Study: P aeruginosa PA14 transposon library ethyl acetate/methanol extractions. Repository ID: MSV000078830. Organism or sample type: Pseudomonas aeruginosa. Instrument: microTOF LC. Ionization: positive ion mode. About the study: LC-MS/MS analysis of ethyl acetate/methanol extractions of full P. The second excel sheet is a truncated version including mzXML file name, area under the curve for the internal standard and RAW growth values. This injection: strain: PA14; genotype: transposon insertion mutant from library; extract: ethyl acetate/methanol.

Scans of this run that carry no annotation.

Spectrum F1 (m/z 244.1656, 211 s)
> 50 %: 159.068 | 15–50 %: 160.072, 172.079, 175.071, 242.151 | 4–15 %: 130.069, 132.046, 134.852, 135.037, 146.062, 147.070, 158.056, 161.079, 176.071, 184.073, 186.080, 187.089, 188.076, 189.819, 197.089, 199.098, 202.086

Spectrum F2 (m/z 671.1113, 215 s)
> 50 %: 347.052 | 15–50 %: 246.003, 348.048, 349.044 | 4–15 %: 190.038, 227.091, 229.151, 235.055, 247.007, 269.069, 274.016, 303.063, 307.165, 317.063, 399.436, 645.391 | ≤ 4 %: 230.117, 247.996, 332.001, 347.723, 350.051, 597.383

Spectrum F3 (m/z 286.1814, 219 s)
> 50 %: 270.181, 286.181 | 15–50 %: 159.069, 172.079, 184.071, 198.095, 199.096, 271.186 | 4–15 %: 116.046, 146.098, 155.060, 158.059, 160.079, 176.071, 185.081, 186.047, 195.187, 197.089, 210.113, 240.134, 243.962, 284.206

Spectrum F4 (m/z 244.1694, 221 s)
> 50 %: 244.170 | 15–50 %: 159.067, 172.077 | 4–15 %: 146.059, 160.070, 175.063, 184.080, 185.078, 186.081, 242.152 | ≤ 4 %: 113.092, 120.091, 130.066, 153.059, 162.053, 167.079, 170.067, 173.075, 188.067, 198.089, 200.047, 226.092

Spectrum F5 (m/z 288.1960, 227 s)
> 50 %: 270.185 | 15–50 %: 159.067, 160.078, 172.075, 184.074, 198.093, 286.178, 288.200 | 4–15 %: 115.053, 158.058, 175.061, 176.072, 185.080, 186.083, 188.076, 199.098, 201.073, 230.126, 240.786, 254.162, 268.174, 271.190

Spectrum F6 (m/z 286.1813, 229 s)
> 50 %: 175.064, 198.091, 286.181 | 15–50 %: 159.066, 160.075, 162.051, 183.071, 184.073, 185.087, 244.131, 270.183 | 4–15 %: 143.017, 147.055, 155.060, 170.059, 188.069, 199.089, 200.079, 202.091, 212.112, 226.116, 255.984

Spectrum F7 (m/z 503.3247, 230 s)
> 50 %: 242.156, 244.168, 260.163 | 15–50 %: 153.122, 261.170 | 4–15 %: 130.069, 145.075, 174.080, 182.136, 185.089, 209.133, 231.065, 243.159, 245.173, 246.178, 252.133, 259.155, 276.151, 293.130, 344.177, 350.175, 395.116

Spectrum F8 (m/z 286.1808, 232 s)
> 50 %: 198.092, 286.179 | 15–50 %: 158.060, 159.068, 160.072, 162.059, 172.078, 184.072 | 4–15 %: 120.042, 155.068, 156.078, 173.080, 175.056, 182.024, 183.067, 186.088, 188.070, 199.098, 201.078, 247.138, 268.174, 270.181

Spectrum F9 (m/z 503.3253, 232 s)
> 50 %: 244.171 | 15–50 %: 260.162 | 4–15 %: 245.171, 261.165 | ≤ 4 %: 93.068, 159.062, 162.059, 172.068, 242.151, 386.083

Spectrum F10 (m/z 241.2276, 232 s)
> 50 %: 159.069 | 15–50 %: 172.076, 184.075 | 4–15 %: 160.078, 168.078, 173.080, 185.082, 186.087 | ≤ 4 %: 130.061, 158.058

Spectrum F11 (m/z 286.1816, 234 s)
> 50 %: 286.180 | 15–50 %: 159.070, 172.075, 175.064, 183.070, 184.077, 185.080, 198.090 | 4–15 %: 115.053, 132.046, 158.063, 162.056, 163.059, 171.066, 174.062, 186.061, 188.067, 199.106, 201.082, 212.102, 268.166, 270.189

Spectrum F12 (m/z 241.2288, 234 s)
> 50 %: 159.068 | 15–50 %: 172.078, 184.073 | 4–15 %: 105.039, 160.077, 168.086, 185.076, 186.084, 241.232

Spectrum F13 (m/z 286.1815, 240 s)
> 50 %: 286.179 | 15–50 %: 159.067, 172.075, 184.077, 198.092 | 4–15 %: 146.058, 156.078, 158.058, 160.072, 162.055, 174.063, 175.065, 176.070, 183.071, 185.082, 186.061, 188.070, 196.079, 199.094, 202.082, 240.139, 270.187

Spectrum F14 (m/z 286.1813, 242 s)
> 50 %: 198.092, 286.182 | 15–50 %: 159.068, 162.057, 172.078, 175.062, 184.076, 185.082 | 4–15 %: 158.060, 160.079, 171.068, 174.054, 176.070, 183.068, 186.069, 188.066, 199.096, 200.076, 201.079, 212.106, 240.137, 270.187

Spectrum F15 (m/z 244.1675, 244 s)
> 50 %: 244.171 | 15–50 %: 159.070 | 4–15 %: 105.059, 121.064, 134.061, 146.067, 147.001, 160.069, 161.087, 172.068, 175.084, 182.050, 184.074, 186.057, 187.055, 188.072, 197.098, 200.071, 210.084, 217.126, 242.154

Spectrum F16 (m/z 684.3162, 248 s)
> 50 %: 409.161 | 15–50 %: 270.184 | 4–15 %: 177.053, 214.000, 215.139, 238.084, 244.121, 245.108, 253.126, 260.161, 271.210, 300.210, 325.068, 327.924, 328.225, 365.134, 410.169, 411.176, 436.966, 495.486, 639.379

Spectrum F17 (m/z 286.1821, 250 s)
> 50 %: 159.068, 198.091, 286.181 | 15–50 %: 158.061, 162.054, 172.076, 184.075, 199.094, 212.107 | 4–15 %: 146.059, 156.079, 160.072, 175.059, 183.068, 185.081, 186.083, 188.068, 200.078, 201.078, 202.086, 226.126, 240.139

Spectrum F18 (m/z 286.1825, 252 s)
> 50 %: 159.067, 198.090, 286.179 | 15–50 %: 162.055, 172.075, 183.067, 184.076 | 4–15 %: 146.062, 158.061, 160.072, 174.054, 175.063, 176.068, 185.083, 186.087, 188.069, 199.094, 212.103, 226.126, 240.139, 268.170 | ≤ 4 %: 156.082

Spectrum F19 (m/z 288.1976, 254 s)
> 50 %: 159.069, 288.197 | 15–50 %: 172.076, 184.076, 186.088, 198.092, 286.181 | 4–15 %: 156.079, 158.059, 160.073, 162.055, 173.082, 175.063, 176.069, 183.068, 185.079, 188.070, 199.097, 212.108, 240.140 | ≤ 4 %: 214.120, 226.122

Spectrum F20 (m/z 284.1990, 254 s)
> 50 %: 184.077, 198.091 | 15–50 %: 158.061, 159.067, 162.053, 172.074, 183.068, 185.084, 199.100 | 4–15 %: 146.058, 156.079, 160.078, 171.066, 175.064, 176.068, 188.070, 212.107, 226.124, 240.136, 254.148, 268.170, 284.197

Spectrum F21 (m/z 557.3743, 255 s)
> 50 %: 270.184, 272.200, 286.182, 288.197 | 15–50 %: 271.189, 273.199, 287.181 | 4–15 %: 159.068, 174.051, 186.053, 188.032, 199.971, 200.125, 217.116, 254.111, 284.200, 363.844, 543.207 | ≤ 4 %: 184.070, 185.089, 226.150, 289.198

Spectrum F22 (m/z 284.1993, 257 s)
> 50 %: 184.077, 198.093 | 15–50 %: 158.060, 159.068, 162.055, 172.076, 183.070, 186.060, 212.107, 226.125 | 4–15 %: 146.060, 160.075, 174.055, 175.063, 176.070, 185.085, 188.069, 199.096, 202.088, 240.139, 268.170, 284.199

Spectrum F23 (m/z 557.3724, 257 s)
> 50 %: 270.184, 272.202, 286.181 | 15–50 %: 271.190, 287.182, 288.199 | 4–15 %: 70.071, 90.056, 162.054, 172.076, 188.067, 199.090, 213.116, 240.135, 273.202, 284.199, 289.170 | ≤ 4 %: 83.089, 136.076, 158.068, 206.011, 300.203

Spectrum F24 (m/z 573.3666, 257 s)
> 50 %: 286.180, 288.195 | 15–50 %: 287.185 | 4–15 %: 289.196, 313.142 | ≤ 4 %: 120.049, 146.021, 162.051, 198.087, 199.107, 226.131, 236.121, 268.161, 272.190, 284.207, 286.282, 295.996, 301.199, 333.292, 336.090, 384.245, 529.788

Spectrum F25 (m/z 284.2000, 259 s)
> 50 %: 184.076, 198.092 | 15–50 %: 158.060, 159.069, 172.077, 183.069, 185.083, 240.138 | 4–15 %: 145.054, 146.061, 156.080, 160.074, 162.056, 174.056, 175.062, 176.068, 186.066, 188.072, 199.099, 212.107, 226.123, 284.199

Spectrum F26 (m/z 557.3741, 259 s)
> 50 %: 270.186, 272.200, 286.182 | 15–50 %: 271.190, 273.203, 287.180, 288.195 | 4–15 %: 159.065, 274.218, 284.196, 289.195, 290.202, 298.216, 300.201, 433.192, 501.237 | ≤ 4 %: 173.090, 185.084, 186.084, 198.099, 199.099, 225.174

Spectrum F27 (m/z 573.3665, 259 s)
> 50 %: 286.181, 288.195 | 15–50 %: 287.186 | 4–15 %: 270.187, 289.199, 313.148 | ≤ 4 %: 160.077, 162.062, 172.085, 185.081, 198.088, 200.125, 234.050, 269.174, 272.215, 273.963, 285.207, 314.204, 319.121, 347.212, 498.131, 571.223

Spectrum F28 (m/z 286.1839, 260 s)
> 50 %: 159.069, 184.076, 198.092, 286.182 | 15–50 %: 158.060, 172.077, 183.068, 185.082 | 4–15 %: 146.060, 156.081, 160.074, 162.056, 173.084, 174.057, 175.064, 176.071, 186.083, 188.071, 199.096, 212.107, 226.123, 240.138

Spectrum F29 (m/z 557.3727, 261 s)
> 50 %: 270.185, 286.179 | 15–50 %: 272.199, 288.195 | 4–15 %: 271.189, 273.205, 287.186, 289.199 | ≤ 4 %: 159.071, 185.085, 198.093, 269.257, 284.201, 300.185

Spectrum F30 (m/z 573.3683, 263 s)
> 50 %: 286.180, 288.196 | 15–50 %: 287.189, 289.200 | 4–15 %: 159.067, 162.051, 216.132, 230.214, 257.118, 272.204, 278.285, 284.197, 299.218, 302.178, 304.289, 428.231, 491.240 | ≤ 4 %: 145.937, 205.006, 273.204, 300.195, 384.958

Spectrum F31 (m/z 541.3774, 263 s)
> 50 %: 270.185, 272.200 | 4–15 %: 271.191, 273.207, 288.200 | ≤ 4 %: 185.075, 256.137, 260.183, 269.266, 286.180, 400.112

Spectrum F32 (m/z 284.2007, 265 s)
> 50 %: 159.067, 184.077, 198.092, 284.202 | 15–50 %: 172.075, 174.060, 175.064, 183.067, 185.083, 199.097 | 4–15 %: 146.063, 156.081, 160.075, 162.054, 173.083, 176.067, 186.067, 188.072, 200.082, 202.088, 212.102, 240.139

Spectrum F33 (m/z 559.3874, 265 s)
> 50 %: 270.185, 272.201, 288.196 | 15–50 %: 271.190 | 4–15 %: 273.206, 286.182, 289.198 | ≤ 4 %: 159.070, 186.089, 203.039, 257.097, 284.195, 287.193, 292.167, 300.189, 349.198

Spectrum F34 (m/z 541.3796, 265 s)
> 50 %: 270.186 | 15–50 %: 272.201 | 4–15 %: 271.189, 273.205 | ≤ 4 %: 185.087

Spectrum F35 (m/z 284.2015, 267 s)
> 50 %: 159.068, 284.201 | 15–50 %: 172.076, 184.076, 198.090 | 4–15 %: 130.066, 146.061, 158.062, 160.073, 162.053, 173.082, 175.064, 176.069, 183.068, 185.078, 186.079, 188.073, 199.096, 200.103, 212.106, 240.140 | ≤ 4 %: 213.113

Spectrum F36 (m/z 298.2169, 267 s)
> 50 %: 298.217 | 15–50 %: 159.069, 172.075 | 4–15 %: 158.059, 160.075, 173.080, 175.064, 183.068, 184.077, 212.106, 282.179, 296.203 | ≤ 4 %: 130.066, 144.052, 146.067, 154.062, 186.092, 188.070, 195.099, 197.082, 198.090, 214.122

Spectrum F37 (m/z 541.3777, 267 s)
> 50 %: 270.185, 272.202 | 4–15 %: 271.191, 273.205 | ≤ 4 %: 185.087

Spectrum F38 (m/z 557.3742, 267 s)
> 50 %: 270.184, 272.200, 288.195 | 15–50 %: 273.206, 286.179 | 4–15 %: 271.190, 284.201, 285.208, 289.199, 300.198 | ≤ 4 %: 159.067, 186.088

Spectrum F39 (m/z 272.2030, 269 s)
> 50 %: 272.202 | 15–50 %: 159.069, 172.077, 184.077, 270.187 | 4–15 %: 185.083 | ≤ 4 %: 130.068, 158.061, 160.073, 168.080, 173.083, 174.087, 175.064, 186.088, 188.071, 198.090

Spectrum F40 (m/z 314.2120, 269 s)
> 50 %: 159.068, 314.211 | 15–50 %: 158.061, 172.076, 184.075 | 4–15 %: 132.039, 146.060, 160.077, 162.056, 168.078, 175.064, 176.073, 183.068, 186.094, 188.073, 196.078, 210.098, 224.101, 296.204, 312.199 | ≤ 4 %: 185.078, 230.120

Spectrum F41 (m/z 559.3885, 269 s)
> 50 %: 270.186, 272.202, 288.197 | 15–50 %: 271.189, 273.205, 289.202 | 4–15 %: 274.199 | ≤ 4 %: 150.116, 159.068, 197.125, 260.162, 271.944, 286.199, 290.203, 299.218, 305.324

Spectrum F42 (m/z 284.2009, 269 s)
> 50 %: 159.068 | 15–50 %: 146.062, 158.060, 162.056, 172.074, 175.065, 184.076, 186.061, 188.068, 198.090, 284.203 | 4–15 %: 116.053, 171.067, 173.083, 174.060, 185.082, 189.076, 199.098, 200.071, 212.109, 226.121, 240.135

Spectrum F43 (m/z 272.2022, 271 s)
> 50 %: 272.202 | 15–50 %: 159.069, 172.076, 184.077, 270.186 | 4–15 %: 175.064, 185.082, 186.087 | ≤ 4 %: 130.066, 147.068, 158.058, 160.072, 168.081, 173.081, 188.072, 198.091, 199.094, 200.103

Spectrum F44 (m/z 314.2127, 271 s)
> 50 %: 159.069, 314.211 | 15–50 %: 158.060, 172.074, 184.074 | 4–15 %: 132.046, 160.072, 162.056, 173.083, 174.059, 175.062, 176.073, 183.070, 185.082, 186.092, 188.072, 196.075, 198.096, 210.094, 212.103, 216.102, 296.204

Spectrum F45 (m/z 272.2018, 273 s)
> 50 %: 272.201 | 15–50 %: 159.069, 172.077, 184.077, 185.083, 270.185 | 4–15 %: 160.073, 173.080, 175.063, 186.084 | ≤ 4 %: 145.051, 146.060, 147.071, 158.062, 167.075, 168.082, 183.073, 188.069, 198.090, 199.096

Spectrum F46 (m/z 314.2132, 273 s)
> 50 %: 314.212 | 15–50 %: 159.068, 160.075, 172.077, 184.075 | 4–15 %: 130.063, 146.062, 158.060, 162.057, 173.081, 175.065, 176.068, 183.070, 185.079, 186.089, 188.070, 198.094, 210.092, 212.108, 216.104, 224.104, 296.203

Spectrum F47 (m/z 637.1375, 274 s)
> 50 %: 260.164, 536.098 | 15–50 %: 294.943 | 4–15 %: 83.089, 135.118, 175.067, 258.145, 261.167, 276.928, 298.007, 307.012, 308.059, 333.986, 335.997, 348.103, 396.715, 400.061, 459.101, 537.092, 538.078, 559.160, 612.859

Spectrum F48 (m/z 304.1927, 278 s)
> 50 %: 159.070, 162.052, 302.209 | 15–50 %: 160.063, 175.066, 188.071, 202.093, 272.151 | 4–15 %: 122.055, 145.052, 147.067, 172.077, 174.064, 176.069, 189.083, 191.060, 198.084, 214.085, 215.130, 260.203, 286.177, 288.132

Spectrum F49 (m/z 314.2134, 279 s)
> 50 %: 314.211 | 15–50 %: 159.068, 172.076, 175.065, 184.075 | 4–15 %: 146.061, 158.060, 160.074, 162.056, 173.081, 174.055, 176.070, 183.067, 185.083, 186.090, 188.071, 196.075, 198.091, 199.097, 216.101, 296.201, 312.193

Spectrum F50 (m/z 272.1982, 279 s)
> 50 %: 272.199 | 15–50 %: 159.069, 172.075, 184.075, 270.184 | 4–15 %: 160.074, 168.079, 173.080, 175.062, 185.081, 186.080, 188.076 | ≤ 4 %: 120.042, 146.060, 150.007, 158.059, 176.073, 183.066, 187.068, 189.082, 198.087, 200.099

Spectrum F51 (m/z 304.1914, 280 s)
> 50 %: 175.065, 302.207, 304.195 | 15–50 %: 146.061, 159.068, 172.079, 189.086 | 4–15 %: 100.025, 104.049, 147.067, 160.061, 183.066, 184.076, 186.090, 188.064, 190.065, 191.033, 202.080, 214.056, 215.098, 216.104, 286.168

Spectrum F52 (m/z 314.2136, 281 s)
> 50 %: 314.212 | 15–50 %: 159.069, 172.076, 184.077 | 4–15 %: 158.060, 160.075, 162.055, 173.080, 174.057, 175.062, 176.070, 183.067, 185.083, 186.090, 188.071, 196.075, 198.092, 210.089, 212.106, 216.101, 296.201 | ≤ 4 %: 230.118

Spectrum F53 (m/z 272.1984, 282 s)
> 50 %: 272.201 | 15–50 %: 159.069, 172.074, 184.075, 270.186 | 4–15 %: 160.073, 168.085, 175.065, 185.079, 188.063 | ≤ 4 %: 145.052, 158.070, 170.092, 173.078, 187.067, 196.079, 198.086, 199.092, 212.102, 214.115, 229.170, 244.181

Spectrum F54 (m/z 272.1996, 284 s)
> 50 %: 272.200 | 15–50 %: 159.067, 172.078, 184.075, 185.080, 270.185 | 4–15 %: 146.059, 147.070, 160.068, 168.083, 175.064, 186.061, 198.089 | ≤ 4 %: 118.067, 145.056, 148.947, 154.062, 173.089, 174.055, 176.062, 200.107, 231.123

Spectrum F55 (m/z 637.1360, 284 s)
> 50 %: 260.164, 294.943, 536.085 | 15–50 %: 139.112, 153.127, 157.121, 171.134, 175.065, 188.076, 276.931, 289.005, 307.021, 459.111, 534.089, 537.102, 538.076 | 4–15 %: 114.111, 275.928, 277.928, 333.989, 460.103, 637.139

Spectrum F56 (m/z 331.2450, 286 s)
> 50 %: 219.174 | 4–15 %: 97.102, 146.060, 155.132, 171.066, 172.110, 173.081, 174.055, 175.057, 196.079, 198.083, 203.148, 206.093, 220.170, 228.090, 261.181, 291.158, 328.221, 329.238

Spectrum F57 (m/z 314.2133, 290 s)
> 50 %: 314.213 | 15–50 %: 159.068, 172.076, 175.062, 312.232 | 4–15 %: 146.060, 158.061, 160.071, 162.054, 173.084, 174.055, 176.069, 184.076, 188.072, 189.074, 198.093, 226.123 | ≤ 4 %: 185.085, 186.066, 199.091, 202.086, 296.204

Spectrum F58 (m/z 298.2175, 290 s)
> 50 %: 298.218 | 15–50 %: 159.069, 172.076, 184.076 | 4–15 %: 160.074, 168.081, 173.080, 183.067, 185.083, 186.091, 198.092, 296.200 | ≤ 4 %: 146.059, 174.061, 175.064, 176.068, 188.071, 189.080, 196.077, 210.092, 211.097, 224.100

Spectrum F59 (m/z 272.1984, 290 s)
> 50 %: 272.200 | 15–50 %: 159.069, 172.074, 175.064, 184.074, 186.058, 270.186 | 4–15 %: 139.044, 168.074, 169.088, 176.079, 177.079, 183.066, 185.078, 188.076, 189.077, 200.091, 212.112 | ≤ 4 %: 145.052, 160.074, 173.090, 198.084

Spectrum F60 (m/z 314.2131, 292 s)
> 50 %: 314.212 | 15–50 %: 159.068, 184.075, 198.091, 312.231 | 4–15 %: 146.060, 158.061, 160.072, 162.055, 172.076, 174.059, 175.063, 176.067, 183.071, 188.073, 240.140 | ≤ 4 %: 185.080, 186.061, 199.097, 212.106, 226.118, 296.197

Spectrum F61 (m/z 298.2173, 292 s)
> 50 %: 298.217 | 15–50 %: 159.069, 172.075, 184.075, 185.084 | 4–15 %: 183.068, 186.093, 296.200 | ≤ 4 %: 130.063, 146.062, 158.061, 160.071, 168.084, 173.081, 174.083, 175.060, 196.070, 197.082, 198.092, 199.100, 210.090, 211.100

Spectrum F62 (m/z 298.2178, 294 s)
> 50 %: 298.217 | 15–50 %: 159.069, 172.075, 184.075, 185.083 | 4–15 %: 186.089 | ≤ 4 %: 130.062, 144.048, 158.059, 160.075, 167.071, 168.083, 173.082, 175.069, 183.070, 198.095, 199.096, 210.087, 211.092, 214.115, 228.139, 296.203

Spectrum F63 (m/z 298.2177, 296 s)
> 50 %: 298.217 | 15–50 %: 159.069, 172.075, 184.077, 185.084 | 4–15 %: 186.091, 198.092 | ≤ 4 %: 145.052, 158.061, 160.071, 168.082, 173.085, 174.047, 175.062, 183.060, 197.080, 199.102, 200.109, 210.093, 212.106, 214.126, 228.142
